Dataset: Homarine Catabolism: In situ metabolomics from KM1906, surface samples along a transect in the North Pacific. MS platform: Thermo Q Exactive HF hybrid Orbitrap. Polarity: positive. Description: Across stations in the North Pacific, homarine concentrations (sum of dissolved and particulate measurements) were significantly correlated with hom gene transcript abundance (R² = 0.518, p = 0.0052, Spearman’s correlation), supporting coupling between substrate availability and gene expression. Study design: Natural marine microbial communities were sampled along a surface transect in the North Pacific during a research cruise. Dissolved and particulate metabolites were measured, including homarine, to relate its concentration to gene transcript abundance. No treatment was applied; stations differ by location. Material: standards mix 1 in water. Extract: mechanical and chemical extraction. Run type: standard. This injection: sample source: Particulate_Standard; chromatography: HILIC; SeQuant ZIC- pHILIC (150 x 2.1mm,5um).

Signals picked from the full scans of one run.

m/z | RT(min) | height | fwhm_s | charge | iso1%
153.128 | 19.91 | 2.1e4 | 24 | - | -
60.058 | 19.93 | 7.0e4 | 18 | - | -
123.965 | 19.94 | 2.5e4 | 94 | - | -
231.159 | 19.94 | 2.2e4 | 55 | - | -
86.097 | 19.94 | 2.0e4 | 22 | - | -
213.185 | 19.94 | 2.0e4 | 70 | - | -
100.087 | 19.96 | 2.2e4 | 61 | - | -
228.105 | 19.96 | 2.0e4 | 36 | - | -
227.201 | 19.97 | 2.6e4 | 144 | - | -
252.046 | 19.99 | 2.0e4 | 25 | - | -
316.285 | 19.99 | 1.9e4 | 26 | - | -
123.067 | 20.00 | 2.6e4 | 212 | - | -
125.082 | 20.00 | 2.1e4 | 63 | - | -
191.164 | 20.02 | 2.6e4 | 82 | - | -
180.045 | 20.02 | 2.1e4 | 87 | - | -
398.913 | 20.03 | 4.6e4 | 138 | - | -
421.873 | 20.03 | 2.3e4 | 77 | - | -
323.910 | 20.03 | 2.3e4 | 121 | - | -
209.013 | 20.03 | 2.1e4 | 41 | - | -
314.147 | 20.03 | 2.0e4 | 36 | - | -
475.894 | 20.07 | 3.7e4 | 223 | - | -
125.090 | 20.08 | 1.9e4 | 13 | - | -
381.881 | 20.10 | 3.4e4 | 216 | - | -
423.869 | 20.10 | 2.0e4 | 76 | - | -
117.103 | 20.11 | 2.0e4 | 35 | - | -
280.163 | 20.14 | 2.1e4 | 9 | - | -
98.061 | 20.14 | 2.0e4 | 41 | - | -
165.091 | 20.16 | 2.2e4 | 64 | - | -
656.845 | 20.16 | 1.9e4 | 50 | - | -
660.816 | 20.17 | 2.3e4 | 124 | - | -
583.839 | 20.17 | 2.0e4 | 30 | - | -
109.065 | 20.19 | 2.2e4 | 59 | - | -
119.086 | 20.19 | 1.9e4 | 42 | - | -
478.865 | 20.21 | 8.5e4 | 251 | 1 | 36
422.870 | 20.22 | 6.5e4 | 194 | - | -
108.081 | 20.22 | 2.8e4 | 121 | - | -
227.267 | 20.22 | 1.9e4 | 25 | - | -
186.185 | 20.24 | 2.4e4 | 119 | - | -
295.973 | 20.24 | 2.1e4 | 27 | - | -
193.095 | 20.24 | 1.9e4 | 11 | - | -
101.108 | 20.25 | 1.9e4 | 19 | - | -
200.201 | 20.31 | 1.9e4 | 13 | - | -
316.285 | 20.38 | 1.9e4 | 16 | - | -
297.049 | 20.39 | 2.5e4 | 44 | - | -
135.081 | 20.39 | 1.9e4 | 8 | - | -
480.862 | 20.41 | 1.9e4 | 18 | - | -
230.140 | 20.44 | 2.1e4 | 46 | - | -
93.070 | 20.45 | 2.1e4 | 39 | - | -
234.185 | 20.47 | 2.4e4 | 107 | - | -
170.118 | 20.50 | 2.4e4 | 152 | - | -
164.921 | 20.52 | 3.8e4 | 175 | - | -
556.842 | 20.52 | 2.4e4 | 65 | - | -
233.967 | 20.52 | 2.1e4 | 9 | - | -
620.781 | 20.52 | 2.0e4 | 7 | - | -
470.938 | 20.53 | 2.5e4 | 93 | - | -
419.316 | 20.53 | 2.0e4 | 7 | - | -
506.854 | 20.53 | 1.9e4 | 64 | - | -
364.867 | 20.55 | 1.9e4 | 6 | - | -
116.002 | 20.56 | 2.3e4 | 84 | - | -
473.898 | 20.58 | 3.6e4 | 17 | - | -
138.066 | 20.58 | 2.2e4 | 5 | - | -
121.101 | 20.58 | 2.2e4 | 94 | - | -
125.038 | 20.58 | 2.2e4 | 82 | - | -
129.091 | 20.58 | 2.2e4 | 68 | - | -
174.113 | 20.58 | 2.0e4 | 29 | - | -
574.853 | 20.58 | 1.9e4 | 8 | - | -
183.138 | 20.58 | 1.9e4 | 14 | - | -
390.964 | 20.59 | 5.2e4 | 258 | - | -
321.914 | 20.59 | 3.6e4 | 179 | - | -
90.056 | 20.59 | 2.3e4 | 165 | - | -
197.154 | 20.59 | 2.3e4 | 86 | - | -
316.285 | 20.59 | 1.9e4 | 29 | - | -
214.905 | 20.61 | 2.1e4 | 79 | - | -
468.942 | 20.61 | 1.9e4 | 24 | - | -
142.948 | 20.63 | 2.7e4 | 30 | - | -
477.869 | 20.63 | 2.2e4 | 117 | - | -
213.279 | 20.63 | 2.0e4 | 79 | - | -
327.078 | 20.63 | 1.9e4 | 28 | - | -
460.855 | 20.66 | 3.1e4 | 141 | - | -
295.973 | 20.69 | 2.0e4 | 15 | - | -
98.097 | 20.69 | 1.9e4 | 17 | - | -
73.065 | 20.70 | 3.4e4 | 47 | - | -
205.086 | 20.70 | 2.3e4 | 76 | - | -
418.894 | 20.70 | 1.9e4 | 21 | - | -
314.147 | 20.72 | 2.2e4 | 21 | - | -
397.916 | 20.73 | 7.0e4 | 251 | - | -
202.933 | 20.73 | 2.2e4 | 46 | - | -
60.058 | 20.76 | 7.9e4 | 32 | - | -
139.112 | 20.83 | 3.2e4 | 34 | - | -
604.821 | 20.83 | 2.1e4 | 13 | - | -
199.169 | 20.86 | 4.7e4 | 146 | - | -
276.929 | 20.86 | 1.9e4 | 37 | - | -
89.060 | 20.87 | 2.5e4 | 427 | - | -
169.002 | 20.89 | 2.2e4 | 7 | - | -
71.050 | 20.92 | 2.3e4 | 36 | - | -
95.061 | 20.95 | 9.9e4 | 12 | - | -
97.040 | 20.95 | 9.7e4 | 21 | - | -
96.056 | 20.95 | 7.6e4 | 11 | - | -
85.051 | 20.95 | 7.5e4 | 12 | - | -
96.045 | 20.95 | 7.2e4 | 34 | - | -
120.056 | 20.95 | 6.7e4 | 17 | - | -
226.053 | 20.95 | 6.5e4 | 139 | - | -
111.056 | 20.95 | 5.8e4 | 38 | - | -
69.045 | 20.95 | 5.8e4 | 21 | - | -
123.056 | 20.95 | 5.1e4 | 22 | - | -
108.045 | 20.95 | 2.7e4 | 27 | - | -
144.081 | 20.95 | 2.3e4 | 18 | - | -
72.045 | 20.95 | 2.3e4 | 161 | - | -
172.153 | 20.95 | 2.2e4 | 100 | - | -
620.781 | 20.95 | 2.0e4 | 35 | - | -
115.095 | 20.97 | 5.1e4 | 610 | - | -
105.045 | 20.97 | 3.7e4 | 117 | - | -
70.041 | 20.97 | 2.9e4 | 20 | - | -
126.078 | 20.97 | 2.1e4 | 8 | - | -
105.070 | 20.98 | 2.3e4 | 72 | - | -
213.078 | 21.00 | 2.5e4 | 17 | - | -
178.123 | 21.00 | 2.3e4 | 35 | - | -
169.086 | 21.00 | 2.3e4 | 69 | - | -
86.097 | 21.00 | 2.2e4 | 25 | - | -
304.900 | 21.01 | 5.5e4 | 255 | - | -
142.939 | 21.01 | 2.8e4 | 188 | - | -
165.091 | 21.01 | 2.4e4 | 13 | - | -
120.081 | 21.01 | 1.9e4 | 17 | - | -
78.956 | 21.03 | 2.7e4 | 67 | - | -
272.143 | 21.04 | 2.5e4 | 20 | - | -
102.067 | 21.04 | 1.9e4 | 9 | - | -
91.051 | 21.06 | 3.3e4 | 32 | - | -
185.117 | 21.06 | 2.7e4 | 93 | - | -
154.061 | 21.06 | 2.1e4 | 75 | - | -
100.025 | 21.06 | 2.0e4 | 54 | - | -
153.127 | 21.06 | 1.9e4 | 26 | - | -
75.100 | 21.07 | 1.0e5 | 436 | - | -
124.040 | 21.07 | 2.7e4 | 31 | - | -
84.045 | 21.07 | 2.4e4 | 73 | - | -
136.076 | 21.07 | 2.3e4 | 31 | - | -
168.946 | 21.09 | 8.8e4 | 181 | - | -
399.891 | 21.09 | 8.7e4 | 256 | - | -
279.903 | 21.09 | 3.3e4 | 175 | - | -
130.061 | 21.11 | 2.5e4 | 65 | - | -
604.821 | 21.11 | 2.1e4 | 12 | - | -
414.837 | 21.11 | 1.9e4 | 14 | - | -
364.866 | 21.11 | 1.9e4 | 6 | - | -
274.910 | 21.12 | 3.0e4 | 55 | - | -
202.933 | 21.12 | 2.5e4 | 59 | - | -
98.061 | 21.12 | 2.4e4 | 38 | - | -
218.936 | 21.14 | 9.5e4 | 194 | - | -
482.837 | 21.14 | 3.4e4 | 58 | - | -
107.086 | 21.14 | 2.4e4 | 42 | - | -
360.852 | 21.14 | 2.4e4 | 14 | - | -
144.102 | 21.14 | 2.1e4 | 5 | - | -
109.065 | 21.14 | 1.9e4 | 49 | - | -
401.887 | 21.15 | 8.3e4 | 252 | - | -
96.958 | 21.15 | 3.8e4 | 139 | - | -
181.939 | 21.15 | 3.1e4 | 32 | - | -
304.248 | 21.15 | 2.6e4 | 107 | - | -
323.910 | 21.15 | 2.3e4 | 33 | - | -
438.843 | 21.15 | 2.3e4 | 68 | - | -
355.934 | 21.15 | 1.9e4 | 52 | - | -
179.064 | 21.15 | 1.9e4 | 27 | - | -
344.892 | 21.17 | 3.1e4 | 55 | - | -
98.097 | 21.17 | 2.1e4 | 47 | - | -
182.027 | 21.17 | 2.1e4 | 25 | - | -
214.180 | 21.17 | 2.0e4 | 23 | - | -
268.104 | 21.18 | 2.6e4 | 76 | - | -
117.103 | 21.18 | 2.0e4 | 6 | - | -
144.928 | 21.20 | 6.7e4 | 173 | - | -
294.952 | 21.20 | 3.5e4 | 63 | - | -
137.984 | 21.20 | 3.0e4 | 130 | - | -
159.066 | 21.20 | 2.6e4 | 73 | - | -
173.081 | 21.20 | 2.2e4 | 43 | - | -
109.076 | 21.20 | 1.9e4 | 20 | - | -
61.049 | 21.21 | 5.8e4 | 325 | - | -
102.055 | 21.21 | 2.4e4 | 70 | - | -
71.050 | 21.21 | 2.1e4 | 18 | - | -
581.842 | 21.21 | 2.0e4 | 34 | - | -
480.862 | 21.23 | 2.2e4 | 13 | - | -
188.948 | 21.23 | 2.1e4 | 39 | - | -
172.116 | 21.24 | 2.1e4 | 9 | - | -
183.138 | 21.24 | 2.0e4 | 17 | - | -
496.871 | 21.26 | 2.2e4 | 29 | - | -
296.918 | 21.26 | 1.9e4 | 23 | - | -
169.122 | 21.31 | 3.0e4 | 95 | - | -
116.002 | 21.31 | 2.7e4 | 75 | - | -
111.117 | 21.31 | 2.5e4 | 11 | - | -
213.078 | 21.31 | 2.3e4 | 6 | - | -
171.102 | 21.34 | 3.2e4 | 46 | - | -
202.922 | 21.35 | 3.3e4 | 101 | - | -
202.144 | 21.35 | 2.2e4 | 104 | - | -
261.121 | 21.37 | 3.9e4 | 95 | - | -
322.867 | 21.37 | 2.2e4 | 63 | - | -
240.142 | 21.37 | 1.9e4 | 52 | - | -
81.070 | 21.40 | 2.1e4 | 119 | - | -
300.885 | 21.41 | 8.1e4 | 173 | - | -
660.816 | 21.43 | 2.2e4 | 45 | - | -
316.285 | 21.43 | 2.1e4 | 51 | - | -
197.154 | 21.45 | 2.1e4 | 40 | - | -
121.966 | 21.46 | 5.1e4 | 223 | - | -
227.183 | 21.49 | 2.4e4 | 82 | - | -
139.050 | 21.51 | 2.2e4 | 61 | - | -
456.883 | 21.52 | 2.3e4 | 46 | - | -
